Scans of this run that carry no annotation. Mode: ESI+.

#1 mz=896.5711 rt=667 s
faint [below 10%]: 184.0737, 310.2821. moderate [10-50%]: 309.2758, 307.2605. intense [above 50% of base peak]: 896.5660.

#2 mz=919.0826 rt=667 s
faint [below 10%]: 831.5425, 310.2807, 679.4494, 605.5333, 832.0338, 157.1197. moderate [10-50%]: 307.2585, 309.2766. intense [above 50% of base peak]: 919.0831.

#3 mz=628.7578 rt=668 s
faint [below 10%]: 389.2432, 447.2903, 505.3396. intense [above 50% of base peak]: 628.7560.

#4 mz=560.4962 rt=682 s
faint [below 10%]: 262.2524. intense [above 50% of base peak]: 560.4957.

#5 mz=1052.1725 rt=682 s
faint [below 10%]: 310.2787, 964.1165, 964.6204, 972.6190, 973.1225, 1049.6924, 1049.1948, 965.1223. moderate [10-50%]: 309.2763. intense [above 50% of base peak]: 1052.1707.

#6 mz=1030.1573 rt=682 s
faint [below 10%]: 310.2805, 942.1072, 951.1064, 950.6048, 1027.6820, 133.0848, 942.6092, 1027.1780. moderate [10-50%]: 309.2770. intense [above 50% of base peak]: 1030.1566.

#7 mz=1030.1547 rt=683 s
faint [below 10%]: 310.2812, 1027.6746, 942.1014, 942.6041, 950.6115, 133.0855, 951.1236, 1028.1790. moderate [10-50%]: 309.2760. intense [above 50% of base peak]: 1030.1569.

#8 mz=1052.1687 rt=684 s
faint [below 10%]: 964.1186, 964.6225, 310.2803, 973.1282, 1050.1885, 985.6273, 1049.6920, 986.1312. moderate [10-50%]: 309.2763. intense [above 50% of base peak]: 1052.1708.

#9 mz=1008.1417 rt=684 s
faint [below 10%]: 310.2800, 1005.6636, 920.5930, 1005.1563, 1006.1633, 929.0919, 942.0980, 928.5925. moderate [10-50%]: 309.2758. intense [above 50% of base peak]: 1008.1432.

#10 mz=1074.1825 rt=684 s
faint [below 10%]: 310.2790, 987.1370, 1008.1417, 1007.6392, 985.6241, 995.1351. moderate [10-50%]: 309.2762, 986.1313, 986.6306. intense [above 50% of base peak]: 1074.1829.

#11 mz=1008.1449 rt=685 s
faint [below 10%]: 310.2799, 1005.6665, 1005.1650, 133.0846, 920.0897, 920.5965, 929.0922, 928.5922. moderate [10-50%]: 309.2765. intense [above 50% of base peak]: 1008.1432.

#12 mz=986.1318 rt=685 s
faint [below 10%]: 310.2800, 983.6450, 133.0849, 983.1442, 265.2514, 906.5814, 984.1486, 907.0906. moderate [10-50%]: 309.2760. intense [above 50% of base peak]: 986.1313.

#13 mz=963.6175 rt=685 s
faint [below 10%]: 961.1505, 960.6475, 961.6499, 960.1306, 310.2792, 959.6321, 133.0841, 265.2511. moderate [10-50%]: 309.2764. intense [above 50% of base peak]: 963.6155.

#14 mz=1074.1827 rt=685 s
faint [below 10%]: 987.1357, 1008.1425, 1007.6423, 985.6321, 310.2791, 1008.6410. moderate [10-50%]: 309.2768, 986.1310, 986.6303. intense [above 50% of base peak]: 1074.1824.

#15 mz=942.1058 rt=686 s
faint [below 10%]: 310.2796, 939.6249, 311.2803, 265.2497, 906.5752, 939.1279, 133.0854, 283.2632. moderate [10-50%]: 309.2768. intense [above 50% of base peak]: 942.1054.

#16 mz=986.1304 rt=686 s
faint [below 10%]: 310.2798, 983.6506, 983.1553, 920.0936, 919.5922, 984.1396, 265.2501, 898.5850. moderate [10-50%]: 309.2763. intense [above 50% of base peak]: 986.1308.

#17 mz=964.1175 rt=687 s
faint [below 10%]: 310.2809, 961.1521, 960.6436, 961.6464, 960.1381, 962.1446, 265.2502, 133.0847. moderate [10-50%]: 309.2761. intense [above 50% of base peak]: 964.1171.

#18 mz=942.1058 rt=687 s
faint [below 10%]: 310.2787, 939.6262, 133.0836, 265.2538, 481.2588, 940.1226, 907.0844, 939.1279. moderate [10-50%]: 309.2767. intense [above 50% of base peak]: 942.1057.

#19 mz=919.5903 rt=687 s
faint [below 10%]: 310.2804, 884.5716, 265.2479, 133.0865, 917.1158, 283.2590, 917.6294, 885.0704. moderate [10-50%]: 309.2762. intense [above 50% of base peak]: 919.5903.

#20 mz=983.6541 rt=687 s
faint [below 10%]: 983.6526, 898.5766, 950.6043, 919.5872, 133.0854, 265.2508. moderate [10-50%]: 310.2798, 898.0779, 897.5819. intense [above 50% of base peak]: 309.2763.

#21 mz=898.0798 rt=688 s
faint [below 10%]: 310.2813, 283.2572, 265.2490, 895.5822, 896.0798, 875.5758, 437.2295, 862.5553. moderate [10-50%]: 309.2755. intense [above 50% of base peak]: 898.0790.

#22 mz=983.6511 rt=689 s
faint [below 10%]: 919.5873, 133.0854, 920.0835, 983.6410, 920.5964. moderate [10-50%]: 310.2809, 898.0782, 897.5782, 898.5792. intense [above 50% of base peak]: 309.2768.

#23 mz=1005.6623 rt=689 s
faint [below 10%]: 942.6091, 133.0853. moderate [10-50%]: 920.5941, 310.2804, 942.1044, 921.0925, 941.6013. intense [above 50% of base peak]: 309.2767, 920.0909, 919.5873.

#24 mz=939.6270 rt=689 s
faint [below 10%]: 133.0840, 907.0857, 939.6171, 481.2618, 265.2493, 853.5481, 525.2831, 525.3740. moderate [10-50%]: 310.2803. intense [above 50% of base peak]: 309.2766.

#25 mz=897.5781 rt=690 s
faint [below 10%]: 310.2808, 265.2496, 863.0526, 862.5590, 437.2315, 895.0983. moderate [10-50%]: 309.2765. intense [above 50% of base peak]: 897.5777.

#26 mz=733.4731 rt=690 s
faint [below 10%]: 307.2608, 310.2858, 308.2623, 730.4490, 731.4756, 730.4860, 708.7784. moderate [10-50%]: 309.2755. intense [above 50% of base peak]: 733.4740.

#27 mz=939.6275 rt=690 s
faint [below 10%]: 939.6299, 854.0550, 133.0841, 853.5563, 265.2505, 854.5576, 876.0659, 525.2822. moderate [10-50%]: 310.2797. intense [above 50% of base peak]: 309.2766.

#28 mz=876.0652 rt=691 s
faint [below 10%]: 310.2811, 265.2494, 873.0738, 873.5883, 841.0412, 133.0854, 639.4888, 481.3468. moderate [10-50%]: 309.2781. intense [above 50% of base peak]: 876.0660.

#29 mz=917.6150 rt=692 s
faint [below 10%]: 832.0393, 133.0840, 89.0597, 265.2494, 832.5391, 831.5368, 917.6165, 525.2826. moderate [10-50%]: 310.2801. intense [above 50% of base peak]: 309.2761.

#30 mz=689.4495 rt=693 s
faint [below 10%]: 309.2768, 307.2602, 686.4321. intense [above 50% of base peak]: 689.4494.

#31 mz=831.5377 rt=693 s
faint [below 10%]: 310.2743, 265.2542, 829.6466, 812.1616. moderate [10-50%]: 309.2766. intense [above 50% of base peak]: 831.5393.

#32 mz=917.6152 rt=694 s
faint [below 10%]: 525.2868, 832.5430, 853.5505, 854.0499, 854.5630, 481.2595. moderate [10-50%]: 310.2794, 832.0412, 831.5425. intense [above 50% of base peak]: 309.2771.

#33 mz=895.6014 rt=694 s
faint [below 10%]: 810.0218, 133.0840, 809.5276, 895.6119, 265.2513, 810.5252, 831.5439, 481.2619. moderate [10-50%]: 310.2807. intense [above 50% of base peak]: 309.2764.

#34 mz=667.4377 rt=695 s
faint [below 10%]: 309.2772, 307.2574, 665.0980. intense [above 50% of base peak]: 667.4384.

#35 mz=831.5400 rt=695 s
faint [below 10%]: 310.2804, 265.2479, 829.5394. moderate [10-50%]: 309.2770. intense [above 50% of base peak]: 831.5382.

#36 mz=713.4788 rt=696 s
faint [below 10%]: 710.5544, 310.2818. moderate [10-50%]: 711.4597, 711.9592, 309.2761, 307.2611. intense [above 50% of base peak]: 713.4763.

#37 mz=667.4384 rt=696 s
faint [below 10%]: 409.2693, 380.2386, 496.3315, 117.0917, 665.5329, 438.2867, 651.7764, 313.1977, 307.2612. intense [above 50% of base peak]: 667.4428.

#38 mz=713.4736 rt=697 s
faint [below 10%]: 307.2602. moderate [10-50%]: 711.9635, 711.4604, 309.2763. intense [above 50% of base peak]: 713.4760.

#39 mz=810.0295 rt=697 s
faint [below 10%]: 310.2795, 639.4813, 808.5055. moderate [10-50%]: 309.2777. intense [above 50% of base peak]: 810.0285.

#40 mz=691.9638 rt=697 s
faint [below 10%]: 307.2670, 667.4526, 310.2806, 668.1127, 667.7801. moderate [10-50%]: 689.4463, 689.9506, 690.4525, 309.2769. intense [above 50% of base peak]: 691.9648.

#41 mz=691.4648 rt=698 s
faint [below 10%]: 309.2787, 667.4451, 307.2602, 667.1019, 668.1210, 310.2765, 667.7939. moderate [10-50%]: 689.4484, 689.9514. intense [above 50% of base peak]: 691.4658.

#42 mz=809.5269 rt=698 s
faint [below 10%]: 310.2849. moderate [10-50%]: 309.2752. intense [above 50% of base peak]: 809.5266.

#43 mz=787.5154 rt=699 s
faint [below 10%]: 310.2777, 785.5120. moderate [10-50%]: 309.2785. intense [above 50% of base peak]: 787.5127.

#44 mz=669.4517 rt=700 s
faint [below 10%]: 309.2806. moderate [10-50%]: 667.1003, 666.7664, 667.9372. intense [above 50% of base peak]: 667.4466, 667.7837, 669.4509.

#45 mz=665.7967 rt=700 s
moderate [10-50%]: 307.2629, 496.3282, 651.4326, 157.1053, 409.2742, 651.7630, 380.2475, 663.4503. intense [above 50% of base peak]: 309.2751, 117.0917.

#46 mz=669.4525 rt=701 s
faint [below 10%]: 667.9398. moderate [10-50%]: 669.4484, 666.7666, 667.1009. intense [above 50% of base peak]: 667.4501, 667.7851.

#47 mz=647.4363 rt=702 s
faint [below 10%]: 645.4348. moderate [10-50%]: 645.9248. intense [above 50% of base peak]: 647.4380.

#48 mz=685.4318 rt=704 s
faint [below 10%]: 553.3350. intense [above 50% of base peak]: 685.4315.

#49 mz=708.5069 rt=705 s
faint [below 10%]: 665.4544. moderate [10-50%]: 664.4543, 608.3917, 552.3275, 496.2654, 609.3917. intense [above 50% of base peak]: 663.4506, 607.3857, 551.3270, 495.2633.

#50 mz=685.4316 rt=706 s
intense [above 50% of base peak]: 685.4320.

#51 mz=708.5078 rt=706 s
faint [below 10%]: 439.2016, 665.4594. moderate [10-50%]: 664.4523, 608.3903, 552.3294, 496.2658. intense [above 50% of base peak]: 607.3871, 663.4491, 551.3254, 495.2636.

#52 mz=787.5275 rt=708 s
faint [below 10%]: 663.4483, 495.2615, 608.3953, 127.0853, 664.4474. moderate [10-50%]: 125.0827, 123.0912, 607.3871, 551.3296. intense [above 50% of base peak]: 124.0859.

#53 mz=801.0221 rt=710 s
faint [below 10%]: 310.2804, 798.0363, 798.5408, 797.4923, 799.4745. moderate [10-50%]: 309.2764. intense [above 50% of base peak]: 801.0249.

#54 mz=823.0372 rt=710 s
faint [below 10%]: 820.0406. moderate [10-50%]: 309.2770. intense [above 50% of base peak]: 823.0358.

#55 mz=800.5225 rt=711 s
faint [below 10%]: 310.2801, 798.0465, 798.5471, 797.5026, 797.1641, 479.2433. moderate [10-50%]: 309.2763. intense [above 50% of base peak]: 800.5219.

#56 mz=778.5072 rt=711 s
faint [below 10%]: 310.2816, 776.5267, 776.0231, 775.0200, 657.4589, 311.2648. moderate [10-50%]: 309.2770. intense [above 50% of base peak]: 778.5089.

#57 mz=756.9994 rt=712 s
faint [below 10%]: 755.4385, 310.2835, 753.4813, 753.8071, 754.5107, 753.5890. moderate [10-50%]: 309.2748. intense [above 50% of base peak]: 756.9992.

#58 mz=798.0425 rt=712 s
faint [below 10%]: 794.5449. moderate [10-50%]: 795.5326, 796.0298, 310.2798, 798.0421. intense [above 50% of base peak]: 309.2760.

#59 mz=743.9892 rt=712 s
faint [below 10%]: 283.2629, 701.4450, 742.4612. moderate [10-50%]: 309.2751. intense [above 50% of base peak]: 743.9910.

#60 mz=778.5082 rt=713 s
faint [below 10%]: 310.2793, 776.5270, 265.2485, 776.0315, 311.2806. moderate [10-50%]: 309.2772. intense [above 50% of base peak]: 778.5093.

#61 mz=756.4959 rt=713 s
faint [below 10%]: 310.2850, 265.2498, 754.5163. moderate [10-50%]: 309.2758. intense [above 50% of base peak]: 756.4948.

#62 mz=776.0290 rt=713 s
faint [below 10%]: 774.0326, 776.0315, 774.5161, 135.1156, 772.4925. moderate [10-50%]: 310.2791, 773.5113. intense [above 50% of base peak]: 309.2762.

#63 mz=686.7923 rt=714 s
faint [below 10%]: 679.4583, 438.2846, 481.2955, 683.4296, 380.2473, 467.3060, 684.4413. intense [above 50% of base peak]: 686.7963.

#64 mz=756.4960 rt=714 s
faint [below 10%]: 310.2803, 311.2793, 754.5180, 265.2518. moderate [10-50%]: 309.2771. intense [above 50% of base peak]: 756.4952.

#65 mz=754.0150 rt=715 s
faint [below 10%]: 751.5186, 754.0132, 184.0725, 616.5038, 311.2836, 121.0984, 750.5145. moderate [10-50%]: 310.2794. intense [above 50% of base peak]: 309.2766.

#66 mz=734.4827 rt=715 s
faint [below 10%]: 310.2758, 311.2806, 732.4916. moderate [10-50%]: 309.2763. intense [above 50% of base peak]: 734.4822.

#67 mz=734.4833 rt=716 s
faint [below 10%]: 310.2811, 311.2832, 699.4603, 265.2510. moderate [10-50%]: 309.2762. intense [above 50% of base peak]: 734.4832.

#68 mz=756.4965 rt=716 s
faint [below 10%]: 310.2825, 754.4913, 754.0117. moderate [10-50%]: 309.2777. intense [above 50% of base peak]: 756.4955.

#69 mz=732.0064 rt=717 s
faint [below 10%]: 265.2516, 732.0120, 311.2841. moderate [10-50%]: 310.2808. intense [above 50% of base peak]: 309.2771.

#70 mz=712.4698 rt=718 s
faint [below 10%]: 310.2787, 641.5048, 687.4733, 311.2805, 709.4680, 642.5053, 710.4775, 686.7809. moderate [10-50%]: 309.2774. intense [above 50% of base peak]: 712.4695.

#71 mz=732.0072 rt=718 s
faint [below 10%]: 311.2759, 729.9876, 729.4849, 730.4961. moderate [10-50%]: 310.2802. intense [above 50% of base peak]: 309.2769.

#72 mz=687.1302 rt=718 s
faint [below 10%]: 309.2779, 617.4875, 438.2841, 409.2644, 175.1316, 505.3371. moderate [10-50%]: 685.4358, 616.4995, 615.4907. intense [above 50% of base peak]: 687.1306.

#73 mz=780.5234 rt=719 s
faint [below 10%]: 310.2809, 615.4914, 641.5061, 713.4791. moderate [10-50%]: 778.5084, 779.0152, 309.2752. intense [above 50% of base peak]: 780.5222.

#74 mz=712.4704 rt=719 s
faint [below 10%]: 310.2795, 641.5098, 642.5142, 265.2486. moderate [10-50%]: 309.2766. intense [above 50% of base peak]: 712.4705.

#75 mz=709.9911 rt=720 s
faint [below 10%]: 642.5116, 265.2520, 663.4517. moderate [10-50%]: 310.2806, 641.5087. intense [above 50% of base peak]: 309.2765.

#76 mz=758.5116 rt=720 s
faint [below 10%]: 310.2814, 755.4542, 755.5987, 393.2066, 756.0455, 353.3015. moderate [10-50%]: 756.4969, 756.9965, 309.2769. intense [above 50% of base peak]: 758.5142.

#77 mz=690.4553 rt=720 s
faint [below 10%]: 687.7982, 686.7975, 310.2824, 688.1421, 688.4772, 687.3390. moderate [10-50%]: 687.1334, 687.4646, 309.2769. intense [above 50% of base peak]: 690.4567.

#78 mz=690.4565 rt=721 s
faint [below 10%]: 687.1303, 687.4689, 686.7963, 687.8008, 310.2816, 688.1310, 688.4736. moderate [10-50%]: 309.2766. intense [above 50% of base peak]: 690.4568.

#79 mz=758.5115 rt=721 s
faint [below 10%]: 310.2784, 690.4625, 756.5917, 755.5841. moderate [10-50%]: 756.4939, 756.9961, 309.2750. intense [above 50% of base peak]: 758.5110.

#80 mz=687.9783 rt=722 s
faint [below 10%]: 686.4391, 686.1208, 265.2514. moderate [10-50%]: 310.2806, 685.4395. intense [above 50% of base peak]: 309.2762.

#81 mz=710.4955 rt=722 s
moderate [10-50%]: 642.5170, 310.2811, 607.4000, 643.5247, 707.9715, 687.1218, 686.7957. intense [above 50% of base peak]: 309.2785, 641.5060.

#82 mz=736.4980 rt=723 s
faint [below 10%]: 310.2781, 265.2512, 291.2628, 311.2856, 349.1818. moderate [10-50%]: 734.4841, 309.2767, 734.9845. intense [above 50% of base peak]: 736.4990.

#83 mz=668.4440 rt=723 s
faint [below 10%]: 309.2774, 310.2799, 265.2553, 311.2840. intense [above 50% of base peak]: 668.4430.

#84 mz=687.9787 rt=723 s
faint [below 10%]: 616.4936, 438.2860, 265.2552, 686.3766, 447.2887. moderate [10-50%]: 686.4391, 310.2784, 685.4265, 686.1083. intense [above 50% of base peak]: 309.2767.

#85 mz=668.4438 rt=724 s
faint [below 10%]: 309.2769, 310.2809, 121.1044. intense [above 50% of base peak]: 668.4442.

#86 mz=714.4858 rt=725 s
faint [below 10%]: 310.2815, 712.5638, 711.4225, 712.0150. moderate [10-50%]: 309.2775, 712.4726, 712.9732. intense [above 50% of base peak]: 714.4859.

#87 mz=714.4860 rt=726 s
faint [below 10%]: 310.2785, 711.4180, 712.5759, 711.5701, 712.0093, 83.0871. moderate [10-50%]: 309.2776, 712.4677, 712.9721. intense [above 50% of base peak]: 714.4861.

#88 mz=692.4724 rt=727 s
faint [below 10%]: 690.9584, 310.2819, 311.2822, 437.2404. moderate [10-50%]: 309.2779, 690.4543. intense [above 50% of base peak]: 692.4719.

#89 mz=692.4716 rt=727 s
faint [below 10%]: 690.9568, 310.2805, 265.2508. moderate [10-50%]: 309.2766, 690.4561. intense [above 50% of base peak]: 692.4719.

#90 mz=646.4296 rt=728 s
faint [below 10%]: 309.2763. intense [above 50% of base peak]: 646.4326.

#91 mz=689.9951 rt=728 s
faint [below 10%]: 686.4470, 393.2059, 265.2476, 311.2798. moderate [10-50%]: 687.1244, 686.7946, 310.2815, 687.4598. intense [above 50% of base peak]: 309.2769.

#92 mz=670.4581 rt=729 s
faint [below 10%]: 668.4466, 668.9476, 310.2814, 667.4016, 667.5306. moderate [10-50%]: 309.2770. intense [above 50% of base peak]: 670.4600.

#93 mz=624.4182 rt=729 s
faint [below 10%]: 540.0031, 477.9883, 455.9781, 558.0173. moderate [10-50%]: 624.4182. intense [above 50% of base peak]: 622.0264.

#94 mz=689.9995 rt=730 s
moderate [10-50%]: 687.4564, 686.7966, 686.4371, 310.2852. intense [above 50% of base peak]: 309.2768, 687.1272.

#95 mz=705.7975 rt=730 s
moderate [10-50%]: 670.4530, 703.4795, 671.4603, 525.3522, 510.3274, 690.4742, 671.9502. intense [above 50% of base peak]: 705.7992.

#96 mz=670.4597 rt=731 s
faint [below 10%]: 668.4436, 668.9456, 310.2775, 667.5450, 667.4086. moderate [10-50%]: 309.2777. intense [above 50% of base peak]: 670.4594.

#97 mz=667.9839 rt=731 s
moderate [10-50%]: 310.2822. intense [above 50% of base peak]: 309.2759.

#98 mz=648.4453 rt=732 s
faint [below 10%]: 646.9362, 646.4240, 309.2777, 310.2777. intense [above 50% of base peak]: 648.4469.

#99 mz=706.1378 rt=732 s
intense [above 50% of base peak]: 670.4477, 704.4817, 663.4494, 703.4744, 670.9626, 495.2666.

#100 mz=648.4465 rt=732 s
faint [below 10%]: 309.2779, 646.4343, 646.9323, 310.2804. intense [above 50% of base peak]: 648.4471.

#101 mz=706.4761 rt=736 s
faint [below 10%]: 438.2926, 679.4649, 703.5629. intense [above 50% of base peak]: 706.4803.

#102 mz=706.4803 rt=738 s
faint [below 10%]: 409.7652, 467.3067, 157.0977, 554.3651, 704.5032. intense [above 50% of base peak]: 706.4809.

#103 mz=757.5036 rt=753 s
faint [below 10%]: 311.2908, 755.4549. moderate [10-50%]: 309.2765. intense [above 50% of base peak]: 757.5061.

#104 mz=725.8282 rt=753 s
faint [below 10%]: 685.4384, 722.4819, 722.9853. intense [above 50% of base peak]: 725.8261.

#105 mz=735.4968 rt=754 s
faint [below 10%]: 309.2774, 311.2870, 733.5069. intense [above 50% of base peak]: 735.4938.

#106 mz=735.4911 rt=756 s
faint [below 10%]: 311.2961, 309.2760, 312.2914. intense [above 50% of base peak]: 735.4930.

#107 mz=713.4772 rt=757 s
faint [below 10%]: 644.5267, 711.4305, 309.2841. moderate [10-50%]: 643.5258, 311.2961. intense [above 50% of base peak]: 713.4799.

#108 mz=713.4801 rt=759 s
faint [below 10%]: 309.2759, 311.2983, 331.9535. moderate [10-50%]: 643.5319, 644.5385, 711.4261. intense [above 50% of base peak]: 713.4815.

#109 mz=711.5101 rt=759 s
moderate [10-50%]: 644.5395, 311.2885, 309.2725, 645.5310. intense [above 50% of base peak]: 643.5258.

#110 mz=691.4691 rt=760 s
faint [below 10%]: 311.2914, 309.2684. intense [above 50% of base peak]: 691.4672.

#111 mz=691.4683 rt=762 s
faint [below 10%]: 309.2792, 311.2971. intense [above 50% of base peak]: 691.4684.

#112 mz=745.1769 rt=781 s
faint [below 10%]: 709.3831, 496.3310, 742.9958. intense [above 50% of base peak]: 745.1807.

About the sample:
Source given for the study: food metagenome
Mass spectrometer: maXis
Study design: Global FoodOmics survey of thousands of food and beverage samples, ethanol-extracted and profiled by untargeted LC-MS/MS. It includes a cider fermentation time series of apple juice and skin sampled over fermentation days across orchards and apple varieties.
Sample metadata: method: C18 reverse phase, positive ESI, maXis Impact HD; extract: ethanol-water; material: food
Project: GFOP - Food - Plate1-26;28
Accession: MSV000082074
